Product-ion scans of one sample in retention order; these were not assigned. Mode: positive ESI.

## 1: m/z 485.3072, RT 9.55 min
mz[98.985]=9,mz[109.100]=9,mz[111.077]=11,mz[120.964]=16,mz[136.932]=16,mz[145.997]=15,mz[155.009]=9,mz[156.015]=9,mz[313.272]=100,mz[314.278]=19,mz[365.299]=32,mz[419.256]=11,mz[427.104]=16,mz[427.259]=26,mz[439.453]=9,mz[444.217]=13,mz[445.267]=95,mz[447.723]=9,mz[449.255]=16,mz[454.765]=10,mz[461.081]=14,mz[461.235]=73,mz[463.242]=11,mz[463.783]=16,mz[465.712]=9,mz[467.278]=10,mz[479.257]=18,mz[485.303]=52

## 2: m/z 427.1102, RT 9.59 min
mz[105.034]=40,mz[105.074]=10,mz[118.921]=9,mz[142.927]=10,mz[162.050]=10,mz[163.075]=29,mz[164.078]=9,mz[179.001]=17,mz[180.002]=10,mz[197.016]=20,mz[212.987]=11,mz[214.967]=10,mz[228.981]=11,mz[287.880]=12,mz[295.076]=12,mz[299.923]=12,mz[319.894]=13,mz[341.056]=12,mz[348.145]=14,mz[356.205]=11,mz[369.223]=11,mz[371.019]=12,mz[371.161]=11,mz[385.229]=14,mz[399.099]=10,mz[408.716]=10,mz[425.303]=12,mz[427.106]=100

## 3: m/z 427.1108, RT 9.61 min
mz[105.035]=72,mz[160.991]=22,mz[163.076]=34,mz[164.078]=11,mz[172.957]=13,mz[179.000]=28,mz[180.962]=13,mz[197.017]=18,mz[221.123]=10,mz[222.994]=13,mz[248.202]=11,mz[255.132]=11,mz[283.048]=15,mz[295.274]=14,mz[301.027]=16,mz[321.994]=10,mz[324.957]=12,mz[339.066]=11,mz[363.104]=17,mz[365.143]=20,mz[366.129]=12,mz[370.398]=11,mz[380.086]=19,mz[381.109]=10,mz[399.106]=15,mz[406.201]=13,mz[407.912]=13,mz[427.107]=100

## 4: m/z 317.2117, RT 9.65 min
mz[124.116]=6,mz[154.982]=8,mz[162.920]=9,mz[163.072]=11,mz[175.102]=12,mz[196.034]=9,mz[202.892]=8,mz[236.985]=7,mz[240.031]=6,mz[247.951]=9,mz[247.998]=9,mz[249.018]=7,mz[249.125]=6,mz[250.134]=9,mz[254.868]=7,mz[259.164]=7,mz[263.170]=10,mz[264.838]=8,mz[271.946]=8,mz[273.948]=7,mz[274.159]=7,mz[274.762]=9,mz[281.897]=9,mz[284.156]=13,mz[290.951]=6,mz[293.161]=10,mz[313.209]=7,mz[317.209]=100

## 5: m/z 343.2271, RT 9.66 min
mz[105.034]=39,mz[163.075]=100,mz[164.078]=13,mz[341.210]=7,mz[343.224]=6

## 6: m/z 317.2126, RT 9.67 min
mz[98.075]=11,mz[149.130]=7,mz[151.073]=9,mz[161.962]=8,mz[169.097]=7,mz[174.902]=7,mz[180.954]=6,mz[186.128]=9,mz[191.026]=6,mz[194.066]=7,mz[195.967]=7,mz[196.101]=9,mz[210.918]=6,mz[216.065]=6,mz[216.947]=10,mz[233.149]=8,mz[236.963]=7,mz[240.886]=8,mz[264.149]=10,mz[275.139]=8,mz[280.069]=8,mz[284.127]=8,mz[291.107]=6,mz[297.203]=8,mz[299.127]=11,mz[299.255]=8,mz[315.185]=9,mz[317.209]=100

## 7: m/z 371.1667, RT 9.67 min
mz[109.096]=47,mz[137.090]=47,mz[144.086]=50,mz[145.096]=53,mz[147.120]=59,mz[154.072]=42,mz[161.127]=45,mz[183.957]=47,mz[195.068]=47,mz[212.967]=45,mz[214.188]=53,mz[229.924]=79,mz[231.899]=41,mz[240.077]=41,mz[254.922]=43,mz[271.972]=53,mz[310.938]=49,mz[318.898]=46,mz[328.995]=67,mz[329.136]=48,mz[335.289]=100,mz[335.317]=47,mz[338.001]=43,mz[340.016]=55,mz[341.151]=46,mz[348.108]=48,mz[348.996]=51,mz[352.316]=60

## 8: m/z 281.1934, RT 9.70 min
mz[97.102]=12,mz[100.989]=12,mz[111.082]=16,mz[121.097]=13,mz[127.076]=12,mz[154.913]=15,mz[155.106]=13,mz[165.069]=16,mz[169.100]=12,mz[181.097]=19,mz[193.155]=15,mz[198.140]=15,mz[205.939]=12,mz[209.133]=22,mz[211.107]=12,mz[212.115]=21,mz[216.932]=13,mz[221.994]=13,mz[238.095]=13,mz[241.117]=12,mz[242.990]=12,mz[245.224]=14,mz[253.156]=21,mz[257.164]=13,mz[259.114]=12,mz[263.238]=14,mz[265.065]=13,mz[281.191]=100

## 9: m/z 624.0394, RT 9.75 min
mz[475.994]=6,mz[477.988]=5,mz[540.007]=14,mz[558.014]=4,mz[622.029]=100

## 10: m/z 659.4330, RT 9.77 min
mz[215.007]=7,mz[244.183]=6,mz[257.799]=7,mz[283.272]=7,mz[287.158]=6,mz[337.098]=6,mz[337.229]=5,mz[341.209]=100,mz[342.211]=20,mz[343.219]=6,mz[344.216]=6,mz[345.233]=5,mz[353.206]=8,mz[357.035]=6,mz[357.223]=6,mz[359.220]=7,mz[365.136]=15,mz[368.142]=5,mz[423.964]=6,mz[433.130]=5,mz[473.298]=7,mz[546.129]=5,mz[567.202]=6,mz[574.214]=8,mz[602.056]=6,mz[602.403]=5,mz[616.179]=13,mz[650.014]=7

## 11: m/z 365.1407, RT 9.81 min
mz[101.946]=3,mz[135.003]=3,mz[184.079]=3,mz[197.846]=3,mz[206.102]=2,mz[232.976]=3,mz[269.137]=3,mz[274.914]=3,mz[286.942]=3,mz[296.195]=2,mz[305.967]=2,mz[316.886]=3,mz[317.201]=3,mz[319.154]=2,mz[321.897]=4,mz[323.211]=3,mz[325.169]=2,mz[325.241]=3,mz[326.220]=3,mz[327.232]=15,mz[338.675]=3,mz[343.224]=5,mz[345.212]=3,mz[348.280]=5,mz[350.313]=2,mz[362.751]=3,mz[363.184]=3,mz[365.135]=100

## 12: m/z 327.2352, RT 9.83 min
mz[95.090]=5,mz[119.955]=3,mz[129.071]=5,mz[130.065]=13,mz[131.067]=4,mz[144.081]=13,mz[156.084]=3,mz[168.079]=4,mz[171.098]=4,mz[175.147]=5,mz[182.099]=4,mz[186.136]=4,mz[250.021]=4,mz[251.114]=4,mz[262.905]=4,mz[265.000]=6,mz[267.276]=3,mz[268.270]=3,mz[271.165]=4,mz[277.139]=3,mz[285.275]=5,mz[286.310]=3,mz[310.220]=14,mz[310.259]=4,mz[311.223]=4,mz[325.213]=24,mz[325.329]=4,mz[327.231]=100

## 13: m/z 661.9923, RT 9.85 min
mz[178.075]=13,mz[301.207]=12,mz[325.216]=12,mz[326.930]=14,mz[337.109]=11,mz[337.204]=11,mz[341.208]=33,mz[342.207]=10,mz[349.160]=11,mz[352.892]=10,mz[353.891]=11,mz[365.135]=20,mz[365.975]=15,mz[373.200]=11,mz[429.955]=21,mz[435.038]=12,mz[459.852]=13,mz[505.678]=12,mz[521.099]=14,mz[537.933]=11,mz[550.090]=10,mz[585.500]=13,mz[587.066]=12,mz[595.817]=10,mz[609.472]=10,mz[614.449]=12,mz[644.390]=10,mz[659.979]=100

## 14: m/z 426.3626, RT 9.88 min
mz[98.100]=17,mz[104.107]=18,mz[133.068]=19,mz[135.110]=20,mz[136.120]=18,mz[136.936]=15,mz[137.057]=21,mz[144.101]=100,mz[145.106]=19,mz[146.105]=22,mz[157.103]=16,mz[174.939]=23,mz[180.962]=18,mz[213.019]=18,mz[224.853]=21,mz[284.919]=17,mz[305.964]=21,mz[337.202]=41,mz[355.223]=28,mz[361.233]=17,mz[365.843]=17,mz[367.279]=40,mz[368.284]=22,mz[368.898]=21,mz[369.292]=17,mz[373.223]=17,mz[380.979]=16,mz[387.839]=18

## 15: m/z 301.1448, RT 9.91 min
mz[105.074]=74,mz[109.069]=64,mz[125.098]=84,mz[136.936]=86,mz[147.085]=75,mz[150.132]=71,mz[159.125]=74,mz[161.132]=77,mz[177.165]=68,mz[183.118]=68,mz[187.107]=69,mz[191.146]=68,mz[207.066]=66,mz[223.161]=74,mz[245.086]=79,mz[257.135]=64,mz[267.061]=86,mz[271.864]=65,mz[275.157]=100,mz[277.170]=70,mz[281.189]=64,mz[283.200]=75,mz[285.128]=79,mz[285.226]=68,mz[285.282]=72,mz[290.920]=68,mz[295.025]=68,mz[299.352]=61

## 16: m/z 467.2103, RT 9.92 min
mz[109.102]=31,mz[115.960]=41,mz[153.998]=42,mz[155.011]=31,mz[198.964]=100,mz[199.125]=34,mz[222.021]=48,mz[239.130]=33,mz[242.953]=59,mz[244.952]=36,mz[257.151]=49,mz[260.169]=41,mz[299.954]=31,mz[301.134]=36,mz[311.090]=59,mz[325.212]=33,mz[335.193]=34,mz[348.825]=31,mz[386.073]=38,mz[401.167]=64,mz[420.904]=35,mz[434.988]=49,mz[436.383]=40,mz[441.127]=41,mz[442.206]=45,mz[453.726]=38,mz[462.159]=43,mz[464.786]=49

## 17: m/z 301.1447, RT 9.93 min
mz[121.103]=8,mz[125.089]=9,mz[130.077]=11,mz[137.088]=8,mz[147.054]=8,mz[149.093]=10,mz[161.134]=8,mz[168.100]=9,mz[173.093]=14,mz[189.121]=8,mz[201.127]=8,mz[207.129]=8,mz[238.947]=10,mz[240.135]=9,mz[245.079]=26,mz[247.923]=9,mz[252.949]=8,mz[253.165]=8,mz[257.142]=13,mz[258.245]=9,mz[263.196]=8,mz[275.152]=13,mz[276.160]=10,mz[286.167]=8,mz[288.687]=9,mz[293.161]=13,mz[299.348]=12,mz[301.141]=100

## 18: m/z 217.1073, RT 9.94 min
mz[103.076]=10,mz[135.925]=7,mz[144.981]=8,mz[153.980]=11,mz[174.134]=11,mz[174.991]=5,mz[176.966]=13,mz[185.128]=8,mz[192.108]=16,mz[193.055]=10,mz[195.113]=12,mz[199.114]=8,mz[201.183]=8,mz[217.104]=100

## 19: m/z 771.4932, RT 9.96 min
mz[158.080]=9,mz[184.073]=11,mz[228.984]=11,mz[233.098]=7,mz[273.129]=7,mz[281.026]=7,mz[299.151]=8,mz[331.175]=8,mz[368.937]=10,mz[376.089]=11,mz[384.987]=7,mz[407.000]=7,mz[445.317]=11,mz[488.297]=9,mz[490.986]=8,mz[546.352]=7,mz[584.797]=7,mz[588.277]=9,mz[594.341]=9,mz[628.729]=8,mz[664.166]=10,mz[684.605]=8,mz[684.865]=12,mz[696.797]=7,mz[700.606]=8,mz[726.242]=8,mz[769.555]=8,mz[771.488]=100

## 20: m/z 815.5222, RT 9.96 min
mz[184.072]=21,mz[185.079]=10,mz[186.082]=8,mz[260.205]=6,mz[262.924]=8,mz[305.007]=5,mz[341.971]=7,mz[416.197]=5,mz[444.998]=6,mz[464.785]=5,mz[465.236]=6,mz[483.816]=5,mz[507.326]=7,mz[546.864]=6,mz[590.949]=6,mz[675.202]=5,mz[692.491]=7,mz[723.847]=5,mz[728.974]=5,mz[732.062]=7,mz[736.646]=6,mz[753.988]=5,mz[788.457]=6,mz[795.686]=5,mz[812.652]=5,mz[813.407]=5,mz[813.676]=21,mz[815.510]=100

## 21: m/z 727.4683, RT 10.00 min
mz[184.076]=70,mz[184.108]=67,mz[205.192]=74,mz[220.937]=77,mz[226.952]=61,mz[259.114]=97,mz[276.054]=61,mz[285.101]=77,mz[286.800]=61,mz[313.223]=71,mz[402.820]=73,mz[409.485]=100,mz[410.831]=76,mz[449.248]=59,mz[470.233]=83,mz[489.722]=79,mz[525.771]=90,mz[535.020]=67,mz[542.457]=76,mz[567.747]=66,mz[580.944]=64,mz[586.955]=90,mz[590.563]=73,mz[615.787]=67,mz[630.961]=63,mz[640.581]=74,mz[656.796]=64,mz[670.876]=81

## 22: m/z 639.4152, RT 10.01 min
mz[203.141]=11,mz[214.118]=8,mz[283.272]=8,mz[301.126]=10,mz[304.910]=8,mz[315.174]=8,mz[316.235]=9,mz[325.221]=10,mz[335.022]=12,mz[339.202]=10,mz[341.221]=8,mz[342.214]=8,mz[365.147]=9,mz[369.889]=7,mz[410.920]=8,mz[509.471]=8,mz[539.795]=8,mz[551.814]=8,mz[555.532]=7,mz[563.998]=10,mz[586.290]=8,mz[587.211]=9,mz[593.875]=8,mz[596.002]=7,mz[601.299]=9,mz[611.434]=11,mz[620.339]=8,mz[639.407]=100

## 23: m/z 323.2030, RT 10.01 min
mz[104.113]=10,mz[112.080]=11,mz[123.114]=12,mz[146.921]=11,mz[154.943]=10,mz[170.098]=9,mz[185.038]=12,mz[202.852]=11,mz[210.967]=11,mz[226.947]=9,mz[240.102]=13,mz[247.156]=12,mz[247.237]=12,mz[251.004]=13,mz[257.145]=11,mz[259.204]=9,mz[263.134]=14,mz[275.157]=12,mz[275.231]=9,mz[277.126]=10,mz[281.764]=10,mz[285.276]=23,mz[291.171]=11,mz[300.685]=14,mz[303.225]=12,mz[304.240]=10,mz[321.251]=11,mz[323.199]=100

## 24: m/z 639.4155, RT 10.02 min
mz[112.074]=63,mz[156.089]=67,mz[162.144]=93,mz[171.078]=74,mz[204.935]=88,mz[230.108]=77,mz[245.120]=74,mz[273.129]=69,mz[299.179]=68,mz[321.241]=69,mz[323.202]=90,mz[327.002]=73,mz[334.287]=96,mz[337.105]=91,mz[341.205]=73,mz[354.861]=79,mz[359.774]=68,mz[413.907]=78,mz[415.106]=81,mz[419.884]=65,mz[469.884]=69,mz[492.823]=64,mz[501.966]=80,mz[526.711]=63,mz[553.306]=100,mz[597.081]=68,mz[602.032]=64,mz[622.032]=73

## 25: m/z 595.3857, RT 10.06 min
mz[199.094]=6,mz[215.089]=6,mz[216.923]=6,mz[243.118]=7,mz[267.175]=7,mz[273.116]=7,mz[292.195]=7,mz[323.206]=7,mz[325.212]=6,mz[327.229]=44,mz[328.228]=15,mz[391.819]=6,mz[409.735]=6,mz[427.339]=8,mz[462.185]=8,mz[465.240]=6,mz[466.232]=7,mz[495.242]=6,mz[509.265]=9,mz[511.004]=6,mz[520.150]=8,mz[520.777]=8,mz[527.031]=8,mz[527.291]=8,mz[529.529]=7,mz[592.639]=7,mz[593.211]=7,mz[595.380]=100

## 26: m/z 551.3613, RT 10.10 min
mz[156.067]=6,mz[180.997]=6,mz[183.098]=5,mz[188.102]=6,mz[199.100]=5,mz[214.110]=7,mz[215.092]=5,mz[261.101]=6,mz[287.151]=6,mz[315.078]=7,mz[325.201]=6,mz[333.894]=6,mz[341.201]=11,mz[354.812]=5,mz[384.323]=7,mz[425.223]=5,mz[465.246]=6,mz[469.819]=7,mz[470.142]=8,mz[475.209]=6,mz[478.238]=7,mz[485.994]=6,mz[491.882]=8,mz[506.761]=6,mz[508.860]=6,mz[548.056]=6,mz[549.390]=6,mz[551.354]=100

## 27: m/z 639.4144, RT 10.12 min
mz[141.056]=81,mz[175.036]=93,mz[184.073]=84,mz[188.919]=78,mz[197.094]=88,mz[199.094]=85,mz[204.084]=72,mz[204.961]=96,mz[259.121]=77,mz[283.256]=75,mz[317.138]=100,mz[327.253]=94,mz[336.258]=84,mz[337.098]=83,mz[360.964]=88,mz[375.202]=77,mz[428.879]=93,mz[435.067]=84,mz[436.292]=75,mz[446.183]=75,mz[470.872]=90,mz[484.880]=77,mz[516.810]=85,mz[573.771]=74,mz[579.285]=81,mz[581.952]=75,mz[594.889]=88,mz[637.396]=88

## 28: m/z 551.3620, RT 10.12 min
mz[111.042]=4,mz[158.060]=5,mz[171.057]=4,mz[186.083]=8,mz[199.091]=10,mz[226.949]=3,mz[227.120]=5,mz[232.096]=4,mz[244.118]=4,mz[257.247]=4,mz[286.942]=3,mz[287.030]=4,mz[290.679]=4,mz[331.226]=4,mz[339.191]=6,mz[342.299]=3,mz[351.812]=4,mz[375.961]=4,mz[385.049]=3,mz[387.036]=5,mz[425.217]=3,mz[465.255]=6,mz[466.251]=9,mz[474.342]=3,mz[501.221]=4,mz[548.392]=4,mz[549.679]=4,mz[551.355]=100

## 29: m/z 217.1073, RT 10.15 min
mz[98.976]=9,mz[132.990]=8,mz[163.025]=9,mz[164.992]=10,mz[193.094]=9,mz[215.191]=5,mz[217.103]=100

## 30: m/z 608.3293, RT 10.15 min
mz[104.105]=100,mz[105.111]=49,mz[136.941]=50,mz[162.947]=93,mz[192.962]=52,mz[198.968]=62,mz[210.944]=49,mz[301.148]=49,mz[323.009]=56,mz[325.212]=56,mz[326.085]=63,mz[342.236]=50,mz[447.220]=50,mz[459.711]=50,mz[465.225]=49,mz[477.252]=56,mz[478.307]=52,mz[490.323]=56,mz[551.720]=50,mz[554.374]=59,mz[563.818]=50,mz[564.328]=49,mz[565.838]=50,mz[574.305]=53,mz[574.959]=54,mz[580.313]=60,mz[585.972]=70,mz[605.419]=50

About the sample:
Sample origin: Fusobacterium periodonticum
Mass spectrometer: maXis
Material: biofilm extract
Data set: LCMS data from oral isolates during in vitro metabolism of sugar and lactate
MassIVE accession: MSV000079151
